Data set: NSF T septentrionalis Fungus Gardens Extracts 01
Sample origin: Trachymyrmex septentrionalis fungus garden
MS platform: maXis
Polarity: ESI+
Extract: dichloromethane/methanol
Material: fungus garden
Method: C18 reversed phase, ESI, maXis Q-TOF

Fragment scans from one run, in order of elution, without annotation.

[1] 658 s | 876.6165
| m/z | rel. int. |
|---|---|
| 876.6149 | 999 |
| 873.6261 | 694 |
| 872.6178 | 647 |
| 593.2736 | 534 |
| 594.2740 | 462 |
| 874.6323 | 407 |
| 592.2613 | 120 |
| 534.2596 | 110 |
| 595.2744 | 105 |
| 813.5981 | 104 |
| 816.5922 | 100 |
| 323.1049 | 85 |
| 674.4734 | 70 |
| 812.5961 | 64 |
| 700.4886 | 64 |
| 814.6117 | 63 |
| 339.1107 | 61 |
| 597.2935 | 59 |

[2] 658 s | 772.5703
| m/z | rel. int. |
|---|---|
| 772.5667 | 999 |
| 335.2202 | 426 |
| 391.2806 | 278 |
| 519.3702 | 125 |
| 336.2241 | 102 |
| 575.4280 | 77 |
| 424.2701 | 56 |
| 184.0740 | 50 |
| 392.2875 | 50 |
| 576.4269 | 48 |
| 660.4285 | 41 |
| 324.2139 | 38 |
| 278.1396 | 37 |
| 207.1343 | 36 |
| 442.2803 | 34 |
| 265.0655 | 33 |
| 425.2659 | 32 |
| 660.4641 | 31 |

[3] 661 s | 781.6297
| m/z | rel. int. |
|---|---|
| 336.1459 | 999 |
| 290.1377 | 590 |
| 246.1509 | 421 |
| 318.1326 | 263 |
| 337.1457 | 244 |
| 334.1294 | 201 |
| 316.1193 | 191 |
| 244.1352 | 168 |
| 354.1555 | 101 |
| 672.4480 | 94 |
| 292.1508 | 94 |
| 272.1234 | 83 |
| 317.1179 | 80 |
| 218.1545 | 77 |
| 262.1443 | 75 |
| 274.1414 | 72 |
| 245.1351 | 71 |
| 319.1443 | 62 |

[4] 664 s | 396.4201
| m/z | rel. int. |
|---|---|
| 396.4200 | 999 |
| 187.1889 | 47 |
| 215.1843 | 43 |
| 179.1016 | 42 |
| 257.2341 | 38 |
| 218.9973 | 36 |
| 367.1925 | 33 |
| 312.3254 | 32 |
| 393.2047 | 31 |
| 261.2561 | 28 |
| 349.1858 | 28 |
| 377.1408 | 26 |
| 393.8158 | 15 |

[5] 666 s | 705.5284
| m/z | rel. int. |
|---|---|
| 705.5200 | 999 |
| 645.5192 | 221 |
| 703.5346 | 166 |
| 325.2023 | 159 |
| 322.1864 | 106 |
| 307.1884 | 105 |
| 261.1849 | 99 |
| 351.2847 | 91 |
| 288.2396 | 88 |
| 429.3749 | 87 |
| 434.2716 | 82 |
| 702.5610 | 82 |
| 298.2027 | 81 |
| 647.5071 | 81 |
| 262.1900 | 80 |
| 701.6277 | 79 |
| 646.4948 | 78 |
| 356.0986 | 78 |

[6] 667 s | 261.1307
| m/z | rel. int. |
|---|---|
| 261.1294 | 999 |
| 206.1208 | 132 |
| 230.8941 | 132 |
| 232.1810 | 110 |
| 176.1439 | 109 |
| 244.1691 | 83 |

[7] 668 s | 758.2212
| m/z | rel. int. |
|---|---|
| 299.0610 | 999 |
| 359.0280 | 576 |
| 415.0367 | 421 |
| 281.0505 | 367 |
| 355.0708 | 366 |
| 341.0178 | 272 |
| 239.0944 | 268 |
| 300.0620 | 242 |
| 225.0422 | 225 |
| 429.0882 | 204 |
| 360.0285 | 170 |
| 416.0374 | 151 |
| 301.0590 | 100 |
| 221.0842 | 99 |
| 503.1061 | 98 |
| 430.0866 | 97 |
| 356.0687 | 97 |
| 282.0501 | 96 |

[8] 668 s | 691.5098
| m/z | rel. int. |
|---|---|
| 691.5127 | 999 |
| 689.4948 | 676 |
| 575.4973 | 233 |
| 579.3807 | 155 |
| 689.5592 | 155 |
| 577.3665 | 149 |
| 577.5259 | 108 |
| 564.3325 | 102 |
| 675.4699 | 101 |
| 597.4777 | 91 |
| 337.3006 | 89 |
| 689.4392 | 87 |
| 368.2513 | 86 |
| 437.7667 | 80 |
| 674.5972 | 80 |
| 321.2186 | 79 |
| 598.5247 | 79 |
| 453.3027 | 78 |

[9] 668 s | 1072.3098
| m/z | rel. int. |
|---|---|
| 355.0700 | 999 |
| 371.1013 | 450 |
| 299.0595 | 339 |
| 357.0666 | 282 |
| 300.0623 | 237 |
| 372.1013 | 186 |
| 281.0498 | 170 |
| 356.0693 | 153 |
| 341.0309 | 149 |
| 429.0943 | 147 |
| 373.0889 | 144 |
| 285.0148 | 130 |
| 431.0825 | 115 |
| 267.0013 | 113 |
| 450.1754 | 102 |
| 430.0799 | 101 |
| 240.0916 | 99 |
| 225.0442 | 96 |

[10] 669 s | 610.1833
| m/z | rel. int. |
|---|---|
| 355.0696 | 999 |
| 299.0598 | 500 |
| 285.0099 | 470 |
| 239.0950 | 384 |
| 356.0707 | 232 |
| 357.0648 | 192 |
| 266.9989 | 176 |
| 221.0840 | 166 |
| 281.0531 | 159 |
| 418.9951 | 154 |
| 400.9837 | 144 |
| 415.0385 | 122 |
| 300.0608 | 119 |
| 303.0231 | 99 |
| 286.0071 | 88 |
| 344.9725 | 88 |
| 222.0853 | 85 |
| 401.9870 | 82 |

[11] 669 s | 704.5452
| m/z | rel. int. |
|---|---|
| 322.1649 | 999 |
| 434.2899 | 877 |
| 350.1591 | 784 |
| 286.1439 | 674 |
| 304.1549 | 673 |
| 462.2870 | 530 |
| 704.5464 | 355 |
| 435.2976 | 283 |
| 245.1178 | 264 |
| 287.1454 | 210 |
| 323.1650 | 209 |
| 190.1220 | 200 |
| 480.2926 | 150 |
| 305.1565 | 142 |
| 416.2771 | 122 |
| 276.1623 | 122 |
| 332.1432 | 118 |
| 463.2863 | 116 |

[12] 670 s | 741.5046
| m/z | rel. int. |
|---|---|
| 741.5126 | 999 |
| 739.4901 | 315 |
| 738.6212 | 194 |
| 739.6019 | 187 |
| 599.5013 | 169 |
| 739.4531 | 162 |
| 377.3435 | 159 |
| 235.1283 | 138 |
| 603.5405 | 136 |
| 257.1925 | 129 |
| 526.3942 | 129 |
| 685.4291 | 128 |
| 325.2327 | 127 |
| 266.1780 | 120 |
| 739.2986 | 103 |
| 683.5593 | 101 |
| 249.1840 | 93 |
| 680.5295 | 93 |

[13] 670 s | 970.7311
| m/z | rel. int. |
|---|---|
| 970.7275 | 999 |
| 968.7180 | 347 |
| 968.6337 | 133 |
| 736.5139 | 111 |
| 967.6036 | 95 |
| 668.9731 | 91 |
| 914.7329 | 88 |
| 592.4330 | 87 |
| 549.4811 | 84 |
| 594.9350 | 83 |
| 641.2162 | 78 |
| 408.1631 | 78 |
| 695.4939 | 76 |
| 245.1938 | 74 |
| 913.7295 | 74 |
| 217.1035 | 72 |
| 227.1755 | 72 |
| 415.0272 | 71 |

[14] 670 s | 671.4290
| m/z | rel. int. |
|---|---|
| 669.5620 | 999 |
| 669.4410 | 993 |
| 255.2407 | 735 |
| 667.4391 | 655 |
| 629.9742 | 523 |
| 668.1266 | 505 |
| 482.2383 | 471 |
| 461.2672 | 454 |
| 574.4468 | 442 |
| 313.3286 | 436 |
| 481.2449 | 436 |
| 668.5634 | 425 |
| 551.5063 | 419 |
| 669.3207 | 419 |
| 379.2353 | 396 |
| 653.5813 | 367 |
| 219.1741 | 362 |
| 509.5849 | 362 |

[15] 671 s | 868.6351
| m/z | rel. int. |
|---|---|
| 593.2764 | 999 |
| 594.2820 | 246 |
| 592.2646 | 199 |
| 331.2612 | 136 |
| 519.3503 | 80 |
| 533.2471 | 77 |
| 866.7137 | 76 |
| 431.2958 | 73 |
| 463.3057 | 66 |
| 653.3987 | 63 |
| 287.1560 | 62 |
| 526.3289 | 62 |
| 332.2709 | 61 |
| 274.1163 | 58 |
| 450.2222 | 58 |
| 255.0970 | 57 |
| 520.3591 | 57 |
| 363.1582 | 56 |

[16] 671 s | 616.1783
| m/z | rel. int. |
|---|---|
| 357.0677 | 999 |
| 286.0074 | 451 |
| 358.0645 | 404 |
| 241.0928 | 341 |
| 403.9838 | 332 |
| 286.9992 | 322 |
| 356.0717 | 317 |
| 359.0685 | 290 |
| 289.0068 | 288 |
| 285.0162 | 273 |
| 221.0808 | 260 |
| 419.0002 | 247 |
| 239.0906 | 235 |
| 301.0623 | 230 |
| 328.9668 | 228 |
| 287.0287 | 218 |
| 421.9962 | 214 |
| 420.9970 | 208 |

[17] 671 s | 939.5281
| m/z | rel. int. |
|---|---|
| 661.2299 | 999 |
| 939.5267 | 610 |
| 662.2305 | 590 |
| 663.2335 | 238 |
| 629.2366 | 173 |
| 937.5505 | 168 |
| 575.4001 | 139 |
| 643.2449 | 127 |
| 705.5500 | 122 |
| 585.2224 | 104 |
| 936.5682 | 102 |
| 575.4377 | 100 |
| 339.1012 | 98 |
| 576.3888 | 95 |
| 641.2386 | 94 |
| 636.2806 | 90 |
| 547.4133 | 89 |
| 935.6105 | 89 |

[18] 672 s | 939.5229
| m/z | rel. int. |
|---|---|
| 661.2328 | 999 |
| 939.5196 | 391 |
| 937.5663 | 305 |
| 662.2316 | 284 |
| 611.4774 | 227 |
| 713.3067 | 221 |
| 705.5331 | 207 |
| 937.7253 | 207 |
| 245.1035 | 191 |
| 919.5598 | 186 |
| 622.3118 | 177 |
| 922.9955 | 175 |
| 641.2355 | 167 |
| 935.7354 | 167 |
| 202.0515 | 164 |
| 492.2339 | 163 |
| 576.4035 | 163 |
| 357.1293 | 156 |

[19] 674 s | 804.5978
| m/z | rel. int. |
|---|---|
| 804.5970 | 999 |
| 604.4617 | 67 |
| 693.4741 | 66 |
| 354.1616 | 64 |
| 226.1113 | 63 |
| 801.5446 | 58 |
| 299.2412 | 58 |
| 506.3486 | 53 |
| 309.1532 | 53 |
| 802.5842 | 52 |
| 267.0903 | 51 |
| 362.1925 | 49 |
| 623.3525 | 47 |
| 692.4176 | 47 |
| 802.7029 | 44 |
| 515.3872 | 39 |
| 392.2113 | 39 |
| 441.3381 | 39 |

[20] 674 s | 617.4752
| m/z | rel. int. |
|---|---|
| 617.4727 | 999 |
| 505.3530 | 284 |
| 281.1764 | 165 |
| 507.3675 | 134 |
| 266.1777 | 132 |
| 288.0233 | 115 |
| 308.2438 | 114 |
| 487.4641 | 113 |
| 412.2830 | 101 |
| 534.5172 | 98 |
| 215.1770 | 97 |
| 234.1555 | 92 |
| 351.0440 | 88 |
| 614.3667 | 87 |
| 235.1609 | 86 |
| 431.2804 | 73 |
| 506.3414 | 72 |
| 488.4394 | 71 |

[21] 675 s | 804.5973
| m/z | rel. int. |
|---|---|
| 804.5939 | 999 |
| 692.4716 | 77 |
| 802.6171 | 56 |
| 633.4503 | 42 |
| 593.2780 | 36 |
| 251.0603 | 31 |
| 338.3285 | 30 |
| 629.5032 | 29 |
| 800.6124 | 29 |
| 328.1154 | 28 |
| 677.5826 | 28 |
| 745.6046 | 27 |
| 747.4938 | 27 |
| 509.3212 | 26 |
| 801.6805 | 26 |
| 693.4706 | 25 |
| 774.6232 | 25 |
| 315.1944 | 25 |

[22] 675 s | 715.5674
| m/z | rel. int. |
|---|---|
| 715.5623 | 999 |
| 459.3229 | 529 |
| 460.3232 | 178 |
| 279.2253 | 123 |
| 213.1652 | 95 |
| 273.1346 | 90 |
| 605.4570 | 81 |
| 712.6790 | 76 |
| 282.2886 | 75 |
| 355.0601 | 75 |
| 197.1591 | 74 |
| 552.5050 | 73 |
| 647.4425 | 73 |
| 559.4428 | 72 |
| 351.2514 | 70 |
| 493.3235 | 70 |
| 541.4080 | 70 |
| 235.1644 | 65 |

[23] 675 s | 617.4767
| m/z | rel. int. |
|---|---|
| 617.4811 | 999 |
| 507.3599 | 679 |
| 505.3418 | 667 |
| 243.0859 | 370 |
| 615.5864 | 347 |
| 300.1854 | 336 |
| 211.0883 | 320 |
| 301.0590 | 305 |
| 179.1294 | 289 |
| 331.2321 | 285 |
| 487.4410 | 285 |
| 585.5062 | 255 |
| 599.4102 | 255 |
| 281.1617 | 251 |
| 615.5380 | 251 |
| 235.1732 | 235 |
| 391.2999 | 235 |
| 288.2353 | 228 |

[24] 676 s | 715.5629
| m/z | rel. int. |
|---|---|
| 715.5674 | 999 |
| 459.3214 | 267 |
| 460.3277 | 189 |
| 713.6356 | 90 |
| 429.0790 | 85 |
| 599.5067 | 75 |
| 305.1442 | 69 |
| 519.3777 | 68 |
| 684.5643 | 65 |
| 300.3051 | 62 |
| 173.1316 | 61 |
| 697.9385 | 56 |
| 595.5765 | 55 |
| 461.3321 | 52 |
| 437.2086 | 51 |
| 553.5231 | 51 |
| 457.3282 | 50 |
| 214.1349 | 50 |

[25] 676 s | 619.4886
| m/z | rel. int. |
|---|---|
| 619.4876 | 999 |
| 617.4749 | 634 |
| 507.3669 | 206 |
| 505.3423 | 120 |
| 309.2895 | 93 |
| 394.2788 | 82 |
| 617.5449 | 79 |
| 317.3285 | 73 |
| 170.9951 | 70 |
| 557.4513 | 70 |
| 617.5862 | 67 |
| 591.2542 | 65 |
| 295.2397 | 65 |
| 522.3764 | 64 |
| 585.3206 | 61 |
| 560.6069 | 59 |
| 266.2550 | 55 |
| 363.1673 | 54 |

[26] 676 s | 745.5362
| m/z | rel. int. |
|---|---|
| 433.3102 | 999 |
| 742.5113 | 829 |
| 743.5050 | 474 |
| 741.4986 | 426 |
| 616.4008 | 335 |
| 657.4481 | 322 |
| 359.0332 | 292 |
| 617.4101 | 292 |
| 506.3802 | 274 |
| 524.3035 | 264 |
| 258.2272 | 251 |
| 586.3573 | 251 |
| 195.0071 | 238 |
| 409.3131 | 238 |
| 519.2889 | 238 |
| 741.5845 | 238 |
| 329.2780 | 231 |
| 292.9614 | 226 |

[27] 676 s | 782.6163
| m/z | rel. int. |
|---|---|
| 480.3307 | 999 |
| 481.3297 | 376 |
| 350.1948 | 357 |
| 211.0597 | 312 |
| 238.0693 | 230 |
| 778.6524 | 221 |
| 368.2031 | 213 |
| 779.6761 | 213 |
| 184.0803 | 211 |
| 498.3472 | 200 |
| 256.0787 | 196 |
| 221.1881 | 163 |
| 782.6105 | 152 |
| 779.6069 | 150 |
| 499.3657 | 146 |
| 500.3516 | 146 |
| 752.5087 | 146 |
| 189.1636 | 144 |

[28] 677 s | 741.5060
| m/z | rel. int. |
|---|---|
| 741.5086 | 999 |
| 259.2409 | 125 |
| 739.4763 | 96 |
| 739.5744 | 89 |
| 383.3639 | 78 |
| 378.3280 | 75 |
| 209.1321 | 61 |
| 351.3180 | 60 |
| 327.2981 | 59 |
| 664.6127 | 59 |
| 685.5696 | 51 |
| 256.1427 | 50 |
| 317.1732 | 50 |
| 433.3047 | 48 |
| 475.3798 | 48 |
| 193.0822 | 48 |
| 295.1871 | 45 |
| 400.2794 | 45 |

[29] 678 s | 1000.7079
| m/z | rel. int. |
|---|---|
| 1000.7105 | 999 |
| 998.7084 | 185 |
| 939.5334 | 137 |
| 373.1269 | 105 |
| 435.1901 | 105 |
| 285.0013 | 95 |
| 280.1087 | 91 |
| 217.1062 | 84 |
| 998.5658 | 80 |
| 417.1890 | 79 |
| 300.0706 | 77 |
| 358.0708 | 77 |
| 321.2496 | 77 |
| 436.1692 | 76 |
| 943.7578 | 76 |
| 177.0842 | 75 |
| 447.3382 | 73 |
| 504.1083 | 72 |

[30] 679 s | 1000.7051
| m/z | rel. int. |
|---|---|
| 1000.7040 | 999 |
| 337.1276 | 182 |
| 998.7015 | 156 |
| 339.1289 | 107 |
| 670.2158 | 101 |
| 939.5530 | 95 |
| 940.6794 | 95 |
| 447.2394 | 94 |
| 997.7728 | 93 |
| 223.0698 | 88 |
| 192.1579 | 85 |
| 323.2898 | 85 |
| 866.6310 | 81 |
| 541.1733 | 79 |
| 404.1858 | 76 |
| 725.4395 | 76 |
| 321.0968 | 75 |
| 303.0906 | 74 |
